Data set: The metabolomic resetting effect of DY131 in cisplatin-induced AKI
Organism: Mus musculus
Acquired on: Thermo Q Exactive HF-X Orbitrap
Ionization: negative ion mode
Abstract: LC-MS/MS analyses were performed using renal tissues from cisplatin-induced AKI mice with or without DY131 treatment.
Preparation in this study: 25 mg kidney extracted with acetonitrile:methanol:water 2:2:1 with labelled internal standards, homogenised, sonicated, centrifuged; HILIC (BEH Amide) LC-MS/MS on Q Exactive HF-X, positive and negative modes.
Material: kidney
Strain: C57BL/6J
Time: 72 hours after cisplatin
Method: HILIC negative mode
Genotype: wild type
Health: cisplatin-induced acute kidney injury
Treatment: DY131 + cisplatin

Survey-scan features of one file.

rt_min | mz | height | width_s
5.95 | 191.055 | 4.4e4 | 5
5.95 | 284.267 | 2.2e4 | 11
5.95 | 241.217 | 1.8e4 | 26
5.98 | 140.034 | 2.6e4 | 4
5.98 | 156.066 | 2.1e4 | 6
5.98 | 207.050 | 1.9e4 | 19
5.98 | 265.075 | 1.4e4 | 10
5.99 | 163.024 | 1.1e5 | 10
5.99 | 174.991 | 8.2e4 | 21
5.99 | 145.061 | 7.2e4 | 7
5.99 | 179.037 | 5.0e4 | 9
5.99 | 148.039 | 4.8e4 | 31
5.99 | 165.040 | 3.7e4 | 8
5.99 | 78.958 | 3.3e4 | 5
5.99 | 264.040 | 3.1e4 | 10
5.99 | 335.039 | 1.8e4 | 6
5.99 | 240.098 | 1.7e4 | 4
5.99 | 209.045 | 1.7e4 | 23
5.99 | 360.035 | 1.4e4 | 10
5.99 | 212.092 | 1.3e4 | 22
5.99 | 106.040 | 1.2e4 | 8
6.01 | 199.035 | 8.5e4 | 4
6.01 | 237.061 | 1.7e4 | 24
6.01 | 192.066 | 1.5e4 | 19
6.03 | 96.968 | 4.8e4 | 30
6.03 | 282.251 | 2.4e4 | 11
6.03 | 190.036 | 1.7e4 | 16
6.03 | 299.005 | 1.1e4 | 12
6.04 | 260.088 | 7.5e4 | 4
6.06 | 374.093 | 2.1e4 | 7
6.07 | 192.989 | 5.1e4 | 6
6.07 | 216.050 | 3.3e4 | 6
6.09 | 252.054 | 2.8e4 | 5
6.09 | 204.052 | 9.9e3 | 8
6.11 | 122.975 | 3.5e4 | 14
6.11 | 254.015 | 3.5e4 | 11
6.11 | 140.009 | 3.0e4 | 6
6.11 | 173.985 | 2.8e4 | 5
6.11 | 139.025 | 2.6e4 | 26
6.11 | 293.175 | 2.4e4 | 8
6.12 | 94.979 | 1.0e5 | 30
6.12 | 514.672 | 8.4e4 | 4
6.12 | 165.018 | 5.5e4 | 6
6.12 | 137.023 | 5.0e4 | 7
6.12 | 133.013 | 4.6e4 | 28
6.12 | 280.236 | 3.4e4 | 27
6.12 | 82.953 | 2.9e4 | 12
6.12 | 160.039 | 2.2e4 | 17
6.15 | 138.019 | 1.1e5 | 29
6.15 | 157.122 | 7.7e4 | 6
6.20 | 591.023 | 2.2e5 | 4
6.20 | 85.003 | 9.0e4 | 68
6.21 | 246.981 | 2.3e5 | 7
6.24 | 112.998 | 1.0e5 | 67
6.26 | 259.130 | 1.8e5 | 4
6.26 | 158.042 | 8.7e4 | 6
6.26 | 152.034 | 6.4e4 | 22
6.26 | 299.005 | 4.8e4 | 5
6.27 | 125.899 | 7.0e4 | 61
6.27 | 160.039 | 1.8e4 | 9
6.29 | 131.034 | 1.9e5 | 5
6.29 | 203.028 | 1.8e5 | 11
6.29 | 123.901 | 1.4e5 | 93
6.29 | 249.054 | 2.6e4 | 8
6.32 | 153.029 | 2.3e4 | 12
6.33 | 202.083 | 9.3e4 | 3
6.33 | 229.119 | 1.1e4 | 5
6.35 | 173.092 | 1.4e5 | 4
6.35 | 232.093 | 7.2e4 | 4
6.35 | 242.079 | 5.6e4 | 4
6.35 | 183.076 | 2.3e4 | 5
6.35 | 269.212 | 2.0e4 | 20
6.35 | 241.093 | 1.5e4 | 13
6.37 | 159.029 | 9.1e4 | 4
6.37 | 182.031 | 3.8e4 | 12
6.37 | 303.232 | 1.6e4 | 17
6.38 | 253.217 | 2.4e4 | 28
6.38 | 92.024 | 1.9e4 | 15
6.38 | 168.102 | 1.9e4 | 16
6.40 | 290.019 | 2.3e5 | 4
6.40 | 265.083 | 1.3e5 | 4
6.40 | 228.087 | 8.2e4 | 4
6.40 | 320.037 | 7.7e4 | 11
6.40 | 312.001 | 6.7e4 | 4
6.40 | 71.013 | 6.7e4 | 6
6.40 | 193.035 | 6.4e4 | 8
6.40 | 145.049 | 3.5e4 | 12
6.40 | 212.092 | 2.2e4 | 13
6.40 | 246.059 | 1.7e4 | 8
6.41 | 230.066 | 6.9e4 | 4
6.41 | 150.041 | 6.4e4 | 11
6.41 | 163.024 | 4.4e4 | 8
6.41 | 132.867 | 2.8e4 | 12
6.41 | 294.029 | 2.6e4 | 17
6.41 | 191.019 | 2.4e4 | 26
6.41 | 170.011 | 2.4e4 | 5
6.41 | 196.053 | 1.9e4 | 7
6.41 | 167.118 | 1.6e4 | 8
6.43 | 239.077 | 4.6e4 | 5
6.43 | 235.953 | 4.5e4 | 10
6.43 | 213.051 | 4.1e4 | 5
6.43 | 82.953 | 3.2e4 | 11
6.43 | 154.036 | 2.5e4 | 9
6.43 | 209.045 | 2.4e4 | 20
6.43 | 225.168 | 2.4e4 | 5
6.43 | 325.184 | 1.7e4 | 16
6.43 | 398.123 | 1.7e4 | 5
6.43 | 247.989 | 1.6e4 | 4
6.43 | 208.934 | 1.6e4 | 5
6.43 | 377.059 | 1.3e4 | 6
6.43 | 236.105 | 1.2e4 | 9
6.43 | 186.113 | 1.1e4 | 7
6.43 | 235.181 | 9.1e3 | 8
6.44 | 337.078 | 8.6e4 | 4
6.44 | 127.014 | 4.1e4 | 8
6.44 | 86.023 | 3.5e4 | 22
6.44 | 297.004 | 3.2e4 | 8
6.44 | 315.081 | 2.6e4 | 14
6.44 | 202.035 | 2.1e4 | 4
6.44 | 190.036 | 1.9e4 | 11
6.44 | 194.905 | 1.8e4 | 13
6.44 | 169.061 | 1.6e4 | 5
6.44 | 173.985 | 1.4e4 | 9
6.44 | 278.000 | 1.4e4 | 12
6.46 | 158.045 | 3.1e4 | 5
6.46 | 166.983 | 3.0e4 | 12
6.46 | 227.201 | 1.8e4 | 9
6.46 | 160.910 | 1.5e4 | 6
6.46 | 244.093 | 1.3e4 | 5
6.48 | 218.077 | 1.8e5 | 6
6.48 | 224.022 | 1.2e5 | 4
6.48 | 225.064 | 9.4e4 | 4
6.48 | 299.101 | 7.1e4 | 4
6.48 | 172.097 | 1.3e4 | 4
6.48 | 328.184 | 1.2e4 | 6
6.48 | 105.959 | 1.1e4 | 9
6.49 | 360.035 | 3.3e4 | 7
6.51 | 164.038 | 5.9e4 | 7
6.51 | 189.978 | 3.1e4 | 7
6.51 | 277.086 | 2.7e4 | 4
6.51 | 80.964 | 1.6e4 | 7
6.51 | 445.130 | 1.4e4 | 4
6.54 | 254.015 | 2.1e4 | 26
6.54 | 160.039 | 1.7e4 | 14
6.56 | 102.055 | 2.3e5 | 4
6.56 | 115.039 | 1.2e5 | 62
6.57 | 308.098 | 8.3e4 | 5
6.57 | 158.081 | 2.9e4 | 14
6.57 | 284.267 | 2.1e4 | 19
6.59 | 227.064 | 2.0e5 | 5
6.59 | 189.087 | 1.3e5 | 6
6.59 | 167.043 | 1.1e5 | 6
6.59 | 291.130 | 9.0e4 | 4
6.59 | 143.070 | 7.4e4 | 25
6.59 | 481.164 | 6.3e4 | 3
6.59 | 323.037 | 5.7e4 | 13
6.59 | 329.086 | 4.3e4 | 4
6.59 | 297.243 | 3.0e4 | 21
6.59 | 144.065 | 2.9e4 | 12
6.59 | 303.051 | 2.0e4 | 7
6.59 | 243.038 | 1.7e4 | 5
6.59 | 234.975 | 1.3e4 | 17
6.60 | 171.102 | 8.6e4 | 29
6.60 | 109.039 | 7.2e4 | 8
6.60 | 125.034 | 4.9e4 | 12
6.60 | 212.032 | 3.4e4 | 7
6.60 | 311.168 | 2.8e4 | 29
6.60 | 79.956 | 2.7e4 | 29
6.60 | 123.055 | 2.4e4 | 11
6.62 | 138.019 | 9.5e4 | 195
6.62 | 173.008 | 4.9e4 | 4
6.62 | 140.034 | 2.5e4 | 27
6.62 | 211.083 | 2.0e4 | 7
6.62 | 108.044 | 1.4e4 | 18
6.63 | 174.991 | 5.7e4 | 24
6.63 | 377.059 | 3.4e4 | 9
6.63 | 96.008 | 3.4e4 | 18
6.65 | 210.007 | 5.1e4 | 4
6.65 | 272.086 | 4.2e4 | 6
6.65 | 355.067 | 1.8e4 | 5
6.65 | 168.102 | 1.4e4 | 5
6.66 | 113.034 | 1.5e5 | 6
6.66 | 188.067 | 1.4e5 | 4
6.66 | 245.113 | 8.5e4 | 3
6.66 | 299.097 | 7.1e4 | 5
6.66 | 305.027 | 2.7e4 | 7
6.66 | 71.013 | 2.6e4 | 6
6.66 | 339.096 | 1.3e4 | 6
6.68 | 114.018 | 1.2e5 | 37
6.68 | 214.048 | 1.2e5 | 4
6.68 | 216.023 | 7.1e4 | 6
6.68 | 202.035 | 5.9e4 | 6
6.69 | 189.076 | 5.4e4 | 4
6.69 | 156.066 | 3.0e4 | 11
6.69 | 235.953 | 2.4e4 | 6
6.69 | 213.049 | 2.2e4 | 5
6.69 | 250.144 | 2.0e4 | 27
6.71 | 207.013 | 9.5e4 | 7
6.71 | 172.957 | 7.5e4 | 6
6.71 | 159.065 | 7.4e4 | 4
6.71 | 261.036 | 4.9e4 | 9
6.76 | 283.264 | 1.1e5 | 107
6.76 | 383.113 | 1.0e5 | 10
6.76 | 369.098 | 8.7e4 | 9
6.76 | 157.122 | 8.5e4 | 18
6.77 | 830.319 | 2.4e5 | 3
6.77 | 398.119 | 1.3e5 | 4
6.77 | 96.968 | 1.1e5 | 26
6.77 | 253.009 | 1.0e5 | 5
6.77 | 402.165 | 9.7e4 | 4
6.77 | 85.003 | 6.6e4 | 8
6.79 | 114.935 | 2.3e5 | 19
6.79 | 279.233 | 2.0e5 | 183
6.79 | 299.101 | 1.0e5 | 4
6.79 | 319.090 | 9.2e4 | 5
6.80 | 73.028 | 2.0e5 | 7
6.82 | 202.071 | 2.4e5 | 3
6.83 | 369.043 | 6.7e4 | 6
6.85 | 113.023 | 2.4e5 | 6
6.85 | 200.032 | 1.8e5 | 11
6.85 | 159.029 | 1.5e5 | 5
6.85 | 168.077 | 7.5e4 | 6
6.85 | 327.181 | 4.4e4 | 35
6.86 | 173.008 | 5.8e4 | 5
6.86 | 158.081 | 3.7e4 | 8
6.88 | 394.111 | 1.0e5 | 3
6.89 | 140.011 | 2.3e5 | 5
6.89 | 78.958 | 2.3e5 | 5
6.89 | 323.037 | 1.8e5 | 5
6.89 | 296.051 | 1.7e5 | 4
6.89 | 171.102 | 9.8e4 | 27
6.91 | 199.001 | 1.1e5 | 7
6.92 | 572.079 | 1.8e5 | 4
6.92 | 539.149 | 9.2e4 | 4
6.95 | 85.028 | 1.8e5 | 5
6.95 | 112.998 | 9.2e4 | 22
6.95 | 186.040 | 3.3e4 | 9
6.97 | 205.070 | 9.1e4 | 6
6.97 | 383.083 | 6.1e4 | 6
6.97 | 96.008 | 5.9e4 | 11
6.97 | 375.018 | 4.1e4 | 5
6.97 | 185.081 | 3.0e4 | 25
6.98 | 337.063 | 1.9e5 | 5
6.98 | 615.067 | 1.4e5 | 4
6.98 | 228.048 | 8.3e4 | 5
6.98 | 244.013 | 7.9e4 | 5
6.98 | 221.066 | 5.6e4 | 19
6.98 | 353.037 | 5.4e4 | 6
6.98 | 164.034 | 3.1e4 | 7
6.98 | 302.960 | 3.0e4 | 6
6.98 | 140.034 | 2.4e4 | 16
7.00 | 145.561 | 1.3e5 | 5
7.00 | 226.995 | 6.0e4 | 5
7.00 | 191.019 | 5.9e4 | 10
7.00 | 245.971 | 3.5e4 | 5
7.00 | 295.227 | 2.6e4 | 22
7.01 | 488.162 | 3.4e4 | 5
7.03 | 166.983 | 4.7e4 | 51
7.03 | 401.130 | 1.6e4 | 7
7.05 | 160.024 | 1.2e5 | 6
7.05 | 386.139 | 3.7e4 | 4
7.05 | 341.146 | 2.3e4 | 5
7.05 | 118.050 | 2.1e4 | 5
7.06 | 200.056 | 3.7e4 | 4
7.06 | 227.201 | 1.7e4 | 26
7.08 | 204.050 | 3.7e4 | 4
7.08 | 253.217 | 2.6e4 | 28
7.09 | 229.011 | 3.0e4 | 5
7.11 | 236.987 | 1.8e5 | 8
7.11 | 85.003 | 7.1e4 | 30
7.11 | 235.991 | 4.5e4 | 8
7.11 | 301.064 | 3.7e4 | 6
7.11 | 227.067 | 2.7e4 | 4
7.11 | 279.034 | 2.6e4 | 6
7.11 | 92.024 | 2.4e4 | 30
7.12 | 287.049 | 1.1e5 | 5
7.12 | 314.965 | 5.5e4 | 6
7.12 | 96.008 | 2.9e4 | 7
7.12 | 327.001 | 2.4e4 | 7
7.12 | 186.040 | 2.0e4 | 13
7.14 | 157.122 | 7.4e4 | 26
7.14 | 619.069 | 6.8e4 | 5
7.14 | 261.109 | 4.3e4 | 4
7.14 | 247.970 | 2.7e4 | 8
7.14 | 190.035 | 1.8e4 | 7
7.14 | 346.056 | 1.8e4 | 4
7.15 | 226.048 | 2.2e5 | 4
7.15 | 300.085 | 1.9e5 | 4
7.15 | 196.985 | 1.7e5 | 5
7.15 | 203.030 | 1.6e5 | 4
7.15 | 245.078 | 9.1e4 | 7
7.15 | 214.995 | 5.0e4 | 6
7.15 | 359.050 | 3.4e4 | 5
7.15 | 173.081 | 2.7e4 | 26
7.17 | 233.077 | 4.3e4 | 4
7.17 | 158.081 | 2.6e4 | 16
7.19 | 116.070 | 1.5e5 | 17
7.19 | 142.050 | 8.3e4 | 18
7.19 | 616.070 | 3.8e4 | 4
7.19 | 163.024 | 3.7e4 | 7
7.19 | 162.055 | 2.2e4 | 31
7.19 | 169.061 | 1.9e4 | 16
7.20 | 351.056 | 1.9e5 | 4
7.20 | 224.032 | 1.1e4 | 8
7.22 | 177.039 | 1.2e5 | 5
7.22 | 211.996 | 2.2e4 | 7
7.22 | 264.108 | 1.9e4 | 6
7.22 | 284.267 | 1.8e4 | 12
7.23 | 226.995 | 1.4e5 | 6
7.23 | 174.991 | 4.8e4 | 29
7.23 | 153.029 | 1.9e4 | 16
7.23 | 188.056 | 1.4e4 | 13
7.25 | 418.041 | 6.6e4 | 9
7.25 | 159.065 | 2.2e4 | 21
7.25 | 297.243 | 2.1e4 | 8
7.25 | 231.062 | 1.9e4 | 7
7.25 | 189.051 | 1.8e4 | 4
7.26 | 543.065 | 8.1e4 | 3
7.26 | 243.027 | 4.1e4 | 4
7.26 | 350.015 | 2.6e4 | 4
7.26 | 172.097 | 1.7e4 | 25
7.28 | 542.081 | 8.0e4 | 5
7.28 | 239.077 | 4.7e4 | 13
7.28 | 145.049 | 3.0e4 | 39
7.28 | 235.953 | 2.8e4 | 6
7.28 | 563.031 | 2.7e4 | 5
7.28 | 150.055 | 2.5e4 | 30
7.28 | 193.038 | 2.1e4 | 5
7.28 | 170.081 | 8.7e3 | 7
7.29 | 296.037 | 1.1e5 | 5
7.29 | 196.993 | 2.7e4 | 7
7.29 | 298.033 | 2.4e4 | 8
7.31 | 112.936 | 2.4e5 | 5
7.31 | 154.061 | 1.8e5 | 26
7.31 | 257.006 | 1.3e5 | 6
7.31 | 329.011 | 1.2e5 | 5
7.31 | 247.093 | 7.1e4 | 5
7.31 | 172.957 | 6.9e4 | 30
7.31 | 282.251 | 2.4e4 | 25
7.31 | 294.028 | 1.8e4 | 18
7.31 | 209.045 | 1.4e4 | 8
7.33 | 171.005 | 2.3e5 | 5
7.33 | 274.104 | 4.2e4 | 6
7.33 | 231.941 | 2.4e4 | 4
7.33 | 237.966 | 2.4e4 | 4
7.33 | 330.996 | 1.8e4 | 15
7.33 | 449.080 | 1.6e4 | 7
7.34 | 307.114 | 1.2e5 | 5
7.34 | 158.009 | 6.7e4 | 5
7.34 | 266.939 | 5.5e4 | 9
7.34 | 234.061 | 4.7e4 | 5
7.34 | 192.987 | 2.5e4 | 7
7.34 | 447.066 | 2.4e4 | 5
7.34 | 242.079 | 2.1e4 | 7
7.36 | 188.962 | 2.0e5 | 9
7.36 | 168.005 | 1.1e5 | 8
7.36 | 282.944 | 5.7e4 | 6
7.36 | 210.910 | 4.0e4 | 8
7.36 | 222.977 | 3.9e4 | 6
7.36 | 388.095 | 2.6e4 | 6
7.36 | 321.130 | 2.5e4 | 5
7.36 | 309.969 | 1.6e4 | 5
7.36 | 342.911 | 1.4e4 | 7
7.37 | 116.070 | 1.1e5 | 172
7.37 | 279.566 | 6.9e4 | 5
7.37 | 202.035 | 5.8e4 | 4
7.37 | 219.061 | 4.2e4 | 4
7.37 | 242.936 | 4.2e4 | 7
7.37 | 578.042 | 2.9e4 | 7
7.37 | 260.088 | 2.9e4 | 4
7.37 | 270.938 | 1.4e4 | 7
7.37 | 245.983 | 1.3e4 | 7
7.39 | 573.075 | 1.4e5 | 5
7.39 | 135.029 | 5.7e4 | 19
7.39 | 260.957 | 4.3e4 | 5
7.39 | 338.000 | 3.5e4 | 5
7.39 | 235.991 | 1.5e4 | 6
7.39 | 304.114 | 1.4e4 | 9
7.41 | 580.046 | 5.6e4 | 4
7.41 | 192.066 | 1.7e4 | 17
7.41 | 105.959 | 1.4e4 | 6
7.41 | 199.169 | 1.4e4 | 17
7.42 | 498.042 | 7.4e4 | 9
7.42 | 82.953 | 5.5e4 | 24
7.42 | 458.048 | 3.3e4 | 4
7.42 | 808.120 | 2.1e4 | 4
7.44 | 403.556 | 8.5e4 | 5
7.44 | 194.905 | 7.1e4 | 19
7.44 | 180.062 | 6.0e4 | 9
7.44 | 122.975 | 3.1e4 | 23
7.44 | 242.006 | 2.2e4 | 6
7.45 | 516.052 | 1.3e5 | 7
7.45 | 283.104 | 6.4e4 | 6
7.45 | 497.023 | 4.0e4 | 4
7.45 | 108.044 | 1.3e4 | 21
7.45 | 237.091 | 7.6e3 | 8
7.47 | 343.091 | 5.1e4 | 4
7.47 | 312.855 | 4.1e4 | 9
7.48 | 188.019 | 6.6e4 | 4
7.48 | 546.063 | 5.9e4 | 10
